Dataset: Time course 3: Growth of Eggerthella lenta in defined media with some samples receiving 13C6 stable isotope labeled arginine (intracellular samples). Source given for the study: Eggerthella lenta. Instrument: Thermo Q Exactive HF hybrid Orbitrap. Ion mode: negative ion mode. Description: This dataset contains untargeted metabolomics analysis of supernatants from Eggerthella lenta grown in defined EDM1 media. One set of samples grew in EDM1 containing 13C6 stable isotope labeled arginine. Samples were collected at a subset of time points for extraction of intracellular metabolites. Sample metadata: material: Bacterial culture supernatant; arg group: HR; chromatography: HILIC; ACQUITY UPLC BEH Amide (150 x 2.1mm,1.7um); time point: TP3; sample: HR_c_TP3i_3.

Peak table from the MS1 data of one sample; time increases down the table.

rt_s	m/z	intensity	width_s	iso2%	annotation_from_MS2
62	173.9263	1.9e6	4	-
62	207.9188	7.1e5	1	-
62	226.9093	5.5e5	1	-
62	189.9213	4.6e5	1	-
62	100.9263	4.0e5	1	-
62	129.9364	3.4e5	6	-
62	290.8540	2.4e5	2	-
62	101.9415	2.2e5	1	-
62	228.9048	2.1e5	1	-
62	145.9308	2.0e5	1	-
62	163.9288	2.0e5	1	-
62	61.9791	1.8e5	1	-
62	398.3281	1.7e5	1	-
62	241.8992	6.4e5	4	-
62	248.9220	4.6e5	5	-
62	228.9698	2.6e5	5	-
62	252.9165	2.5e5	2	-
62	224.9089	2.5e5	2	-
63	190.9286	5.6e6	5	-
63	231.9318	4.1e6	5	-
63	146.9387	4.1e6	5	5
63	187.9420	7.6e5	5	-
63	102.9489	7.2e5	5	-
63	138.0197	6.3e5	2	-
63	232.9316	4.5e5	5	-
63	132.8679	3.9e5	4	-
63	336.8591	3.8e5	3	56
63	188.9333	3.4e5	6	-
63	362.8758	3.3e5	15	8
63	229.9374	2.3e5	5	-
63	144.9433	2.3e5	16	-
63	164.0718	1.6e5	4	-
64	293.1793	2.4e6	5	5
64	116.0353	3.0e5	3	-
64	253.1448	2.9e5	2	-
64	117.0193	2.7e5	3	-
64	134.8652	2.2e5	3	-
64	271.2281	1.9e5	3	-
64	212.0752	5.5e6	18	4
64	162.9825	6.9e5	6	-
64	118.9926	4.4e5	6	-
64	68.9957	2.5e5	5	-
64	144.0455	2.4e5	3	-
64	372.1667	2.0e5	3	-
65	309.1711	6.7e5	3	-	C17H25O5-
65	121.0295	5.1e5	3	-
65	214.8802	3.4e5	5	-
65	356.1716	2.2e5	3	-
66	339.2655	5.8e5	2	-
66	243.1603	4.4e5	2	-
67	112.9857	9.5e7	4	-
67	265.1481	1.5e7	2	4	C12H26O4S [M-H]-
67	242.1764	3.3e6	2	-
67	91.0038	2.9e6	12	-
67	339.2001	2.2e6	2	-
67	100.9337	2.2e6	5	-
67	325.1845	2.0e6	3	4
67	235.9263	1.8e6	3	-
67	241.9138	1.6e6	3	-
67	311.1689	1.3e6	3	-
67	299.9193	1.0e6	6	-
67	254.8913	1.0e6	2	-
67	186.9038	4.9e5	2	-
67	297.1531	3.7e5	2	-
67	228.1606	2.9e5	3	-
67	66.2875	1.9e5	2	-
67	98.0248	1.7e5	8	-
68	226.9786	3.7e6	5	-	C4HF6O4-
68	309.9012	3.0e6	2	-
68	212.9110	1.4e6	2	-
68	117.0193	1.0e6	3	-
68	128.0354	9.6e5	7	-
68	396.8913	8.0e5	2	29
68	367.9066	3.8e5	3	-
68	158.0823	3.5e5	7	-
68	401.8856	3.0e5	2	-
68	361.8726	2.9e5	2	-
68	144.0667	2.7e5	7	-
68	231.8849	2.5e5	3	-
68	130.0510	2.0e5	8	-
68	351.8437	2.0e5	2	-
68	371.9012	1.6e5	2	-
68	112.9856	1.0e8	4	-
68	68.9958	1.7e7	4	-
68	116.0353	7.9e5	7	-
68	248.9606	3.7e5	5	-
68	130.9442	3.5e5	6	-
68	345.8940	2.2e5	4	-
68	142.0510	1.8e5	101	-
69	333.8387	2.1e5	5	-
69	111.0201	1.6e5	11	-
70	113.0086	8.3e5	5	-
70	394.8908	5.5e5	4	-
70	69.0068	1.6e5	4	-
71	61.9883	2.4e6	4	-
71	292.8965	1.2e6	5	32
71	265.8774	6.9e5	5	28
71	343.8936	6.3e5	5	-
71	316.8747	2.3e5	5	-
71	296.8922	2.1e5	5	-
72	245.8950	3.5e5	8	-
72	132.8679	2.8e5	3	-
73	241.8992	2.0e6	6	44
73	116.9286	2.0e6	11	-
73	214.8802	1.7e6	6	31
73	187.8611	5.3e5	6	-
73	207.9187	4.6e5	6	-
73	189.8581	3.1e5	6	-
73	248.9220	2.4e5	6	-
73	195.9061	1.7e5	6	-
73	224.9089	2.5e5	6	-
75	132.8679	3.3e5	3	-
75	336.8590	2.7e5	7	-
75	240.9111	2.4e5	5	-
75	134.8651	2.0e5	7	-
75	146.9660	1.7e5	6	-
75	129.0558	5.5e5	3	-
75	130.0874	3.6e5	9	-
75	140.9862	2.0e5	6	-
75	171.0663	1.8e5	5	-
75	116.0717	1.7e5	12	-
76	173.1184	2.0e5	3	-
77	243.1603	1.4e6	3	-
77	228.9698	2.1e5	18	-
77	197.9633	1.6e5	4	-
77	91.0038	2.8e6	5	-
77	299.9193	1.0e6	11	-
77	115.9207	8.3e5	11	-
77	112.9873	8.1e5	3	-
77	100.9337	7.9e5	3	-
77	112.9623	5.2e5	3	-
78	68.9958	8.2e6	3	-
78	113.9889	1.4e6	2	-
78	241.9138	4.0e5	7	-
78	229.1446	2.9e5	2	-
78	210.8842	1.9e5	11	-
79	113.0074	1.3e6	4	-
80	68.9958	1.5e7	3	-
80	394.8909	1.3e6	4	22
80	309.9012	6.7e5	6	-
80	393.8939	1.6e5	4	-
80	215.1289	1.6e5	3	-
81	112.9856	1.0e8	6	-
81	226.9786	5.9e6	5	1	C4HF6O4-
81	242.1763	2.6e6	3	-	C13H24NO3-
81	248.9605	1.2e6	4	-	C4F6NaO4-
81	212.9109	4.1e5	6	-
81	316.8746	2.2e5	6	32
81	68.9958	1.0e7	4	-
81	343.8936	4.8e5	6	27
81	116.0353	4.5e5	11	-
81	258.9160	2.5e5	9	-
81	367.9067	2.4e5	7	-
81	326.9036	1.8e5	6	-
82	228.1606	9.1e5	3	-	C12H22NO3-
82	100.9337	7.7e5	15	-
83	201.1133	2.0e5	3	-
85	115.9208	8.8e5	22	-
85	214.1450	5.1e5	3	-
85	91.0038	2.8e6	9	-
86	187.0977	1.1e6	3	-
87	61.9883	1.3e6	6	-
87	116.9286	9.3e5	163	-
89	173.9263	3.2e5	43	-
89	152.9864	2.0e5	7	-
89	200.1294	1.7e5	3	-
90	232.9314	3.1e5	42	-
90	138.0561	1.6e5	4	-
91	116.0356	3.1e5	6	-
93	117.0558	4.5e5	4	-
93	137.0245	1.6e5	11	-	C7H5O3-
94	61.9883	1.6e6	7	-
94	117.0194	5.7e5	34	-
94	173.0820	4.5e5	4	-
94	134.8652	2.7e5	38	-
95	91.0038	2.8e6	10	-
95	132.8679	3.7e5	17	-
97	186.1137	1.6e6	4	-
98	82.9542	3.8e5	4	-
99	129.0194	1.6e5	5	-
102	91.0037	2.6e6	6	-
102	61.9883	1.8e6	12	-
102	116.0354	4.8e5	7	-
103	165.0194	1.3e6	4	-
103	159.0663	3.1e5	3	-
103	121.0295	2.7e5	5	-
105	172.0980	1.9e5	4	-
106	137.0357	2.1e6	4	1	C6H5N2O2-
106	93.0459	2.1e5	4	-
109	61.9883	1.8e6	3	-
110	91.0038	2.7e6	7	-
110	132.8679	4.0e5	14	-
110	100.9337	3.5e5	8	-
113	61.9883	1.8e6	4	-
113	187.8612	7.4e5	35	59
114	61.9883	1.6e6	4	-
116	115.9208	6.1e5	13	-
118	91.0038	2.7e6	4	-
118	110.9758	2.4e5	7	-
120	61.9883	2.2e6	6	-
120	100.9337	4.0e5	6	-
121	115.9207	6.0e5	6	-
122	61.9883	5.8e6	3	-
122	214.8802	3.3e6	13	-
122	224.9089	4.9e5	12	-
122	100.9337	4.7e5	4	-
122	145.0507	3.8e5	4	-
122	168.8871	3.4e5	11	33
123	91.0037	2.7e6	6	-
123	195.9061	1.3e6	8	1
123	216.8770	1.0e6	13	-
123	240.9023	7.6e5	8	-
123	146.9660	4.8e5	23	-
123	207.9187	4.8e5	11	-
123	248.9220	4.5e5	26	-
123	212.8848	2.1e5	13	-
123	103.9202	1.9e5	7	-
123	226.9092	1.8e5	13	-
123	241.8991	1.4e7	8	42
123	61.9883	6.9e6	4	-
123	245.8949	2.4e6	8	14
123	239.9038	9.1e5	8	-
123	244.8970	2.4e5	8	-
124	309.8603	1.7e5	8	-
125	117.0196	3.3e5	6	-
126	100.9336	4.3e5	4	-
127	61.9883	5.7e6	5	-
128	132.8678	2.0e5	3	-
131	132.8679	2.8e5	3	-
134	171.0122	4.0e5	9	4	C7H7O3S-
134	89.0245	1.7e5	17	-
139	61.9883	2.2e6	5	-
139	132.8679	3.1e5	16	-
141	111.0200	4.9e6	6	1
141	100.9337	3.7e5	12	-
145	91.0037	2.7e6	3	-
145	257.8194	1.8e5	37	-
151	132.8679	2.6e5	17	-
151	255.8223	1.8e5	37	-
157	91.0037	2.5e6	7	-
158	89.0053	2.0e5	8	-
160	61.9883	2.1e6	23	-
160	131.0350	2.3e5	8	-
161	91.0037	2.5e6	6	-
161	155.0020	2.3e5	8	-
162	100.9337	3.6e5	17	-
162	135.0107	2.3e5	7	-
163	61.9883	2.0e6	7	-
166	104.0209	1.7e5	8	-
167	205.0141	4.2e5	16	-
167	133.0122	2.5e5	18	-
170	61.9883	2.0e6	14	-
170	105.0172	4.3e5	17	-
170	89.0052	3.2e5	9	-
170	104.0209	2.0e5	9	-
171	135.0107	3.9e5	26	-
172	116.0354	4.1e5	19	-
172	204.0177	3.4e5	16	-
172	91.0037	2.6e6	10	-
172	89.0053	3.0e5	8	-
172	132.8679	1.9e5	15	-
174	61.9883	1.7e6	2	-
182	91.0038	2.5e6	9	-
182	61.9883	1.8e6	3	-
183	116.0353	3.7e5	7	-
185	61.9883	1.8e6	5	-
188	61.9883	1.6e6	4	-
193	132.8679	2.0e5	14	-
194	91.0037	2.7e6	11	-
194	61.9883	1.9e6	9	-
196	116.0354	4.1e5	18	-
200	61.9883	1.8e6	8	-
200	132.8679	2.1e5	26	-
201	181.0719	2.9e5	7	-
207	137.0357	2.7e5	8	-	C6H5N2O2-
209	91.0038	2.5e6	6	-
211	91.0038	2.4e6	4	-
213	116.0356	2.7e5	4	-
215	61.9884	1.6e6	4	-
220	89.0245	2.1e5	8	-
223	89.0245	3.4e5	3	-
225	61.9883	1.7e6	8	-
226	117.0194	2.7e6	10	1
226	89.0245	4.9e5	4	-
227	117.0195	2.5e6	5	1
229	91.0038	2.6e6	14	-
233	61.9883	1.6e6	13	-
233	115.9208	8.5e5	126	-
233	132.8679	2.0e5	26	-
234	61.9883	1.5e6	3	-
237	91.0038	2.6e6	4	-
237	89.0245	1.0e6	13	-
237	68.9958	2.2e5	5	-
240	100.9337	4.4e5	59	-
240	255.8224	3.0e5	51	-
240	257.8194	2.9e5	52	-
240	171.9470	2.0e5	23	-
242	89.0245	9.7e5	18	-
242	116.0354	4.0e5	17	-
242	68.9958	3.7e5	29	-
244	61.9884	1.2e6	5	-
244	140.9864	2.4e5	11	-	C2H5O5S-
247	80.9169	2.6e5	3	-
252	80.9169	6.4e5	5	-
253	345.7193	2.0e5	8	79
253	299.7719	1.6e5	11	-
254	80.9169	7.1e5	4	-
254	78.9190	6.5e5	9	-
254	277.7582	5.6e5	8	48
254	329.1908	3.0e5	23	-
254	250.7391	3.0e5	8	-
254	275.7602	2.9e5	8	-
254	301.7694	2.7e5	11	-
254	206.7892	2.3e5	11	-
254	252.7368	2.2e5	8	-
254	233.8084	8.7e5	10	24
254	231.8107	6.7e5	10	-
254	258.8296	4.6e5	9	96
254	222.7650	3.1e5	10	-
254	224.7630	2.3e5	10	-
255	61.9883	1.4e6	5	-
257	115.9208	4.4e5	8	-
258	61.9883	1.8e6	2	-
258	178.8153	1.8e5	19	-
260	91.0037	2.7e6	3	-
261	115.9208	3.9e5	14	-
261	132.8679	2.3e5	3	-
262	116.0356	2.8e5	5	-
263	61.9883	1.9e6	5	-
264	61.9883	1.9e6	7	-
267	91.0038	2.7e6	4	-
268	116.0354	4.2e5	15	-
268	245.8950	2.0e5	49	-
269	132.8679	3.6e5	5	-
273	61.9883	1.6e6	3	-
274	115.9208	2.4e5	16	-
275	91.0038	2.8e6	4	-
275	214.8802	2.3e6	71	31
275	61.9883	2.0e6	10	-
275	241.8992	1.4e6	44	-
275	243.8994	5.2e5	49	-
275	105.9895	3.3e5	203	-
282	168.8871	2.0e5	72	-
284	91.0038	2.9e6	9	-
284	61.9883	2.0e6	7	-
284	132.8679	4.9e5	14	-
284	189.9317	2.0e5	75	-
285	61.9882	1.5e6	3	-
285	224.9090	3.2e5	65	-
288	61.9883	1.8e6	4	-
290	115.9208	1.9e5	4	-
291	102.9488	2.5e5	9	-
292	61.9883	1.9e6	4	-
297	91.0038	2.8e6	10	-
299	89.0245	2.2e5	45	-
304	132.8679	5.7e5	20	-
305	91.0038	2.9e6	9	-
310	102.9488	2.0e5	55	-
311	91.0038	2.8e6	8	-
311	61.9883	1.8e6	8	-
311	132.8679	6.1e5	26	-
312	197.8899	2.7e5	90	-
312	130.0510	1.6e5	12	-
319	91.0037	2.8e6	6	-
319	61.9883	1.7e6	5	-
324	61.9883	1.8e6	6	-
326	91.0038	2.6e6	9	-
328	61.9883	1.6e6	7	-
331	91.0038	2.8e6	2	-
331	61.9883	2.0e6	5	-
331	124.9840	1.7e5	6	-
333	61.9883	1.4e6	3	-
333	116.0356	3.4e5	5	-
336	160.8421	7.2e5	42	-
337	61.9883	1.8e6	8	-
339	91.0038	2.6e6	7	-
340	146.9388	7.6e5	5	-
343	61.9883	2.1e6	11	-
346	160.8422	8.2e5	7	-
346	220.1014	5.2e5	4	4	C9H18NO3S-
346	124.9840	2.1e5	4	-
346	132.8679	6.2e5	16	-
346	130.0874	2.0e5	149	-
347	91.0038	2.7e6	4	-
347	61.9883	2.0e6	4	-
353	61.9883	1.7e6	3	-
355	160.8422	1.0e6	9	-
356	91.0038	2.8e6	13	-
357	61.9883	2.0e6	6	-
359	61.9883	2.0e6	2	-
360	160.8422	1.2e6	9	-
367	132.8680	6.6e5	18	-
368	160.8422	1.5e6	9	-
372	61.9883	1.9e6	5	-
374	61.9884	1.7e6	4	-
374	146.9660	9.7e5	118	-
384	61.9883	1.8e6	4	-
387	61.9883	1.9e6	7	-
393	134.8654	9.2e5	30	-
393	180.8998	2.0e5	102	-
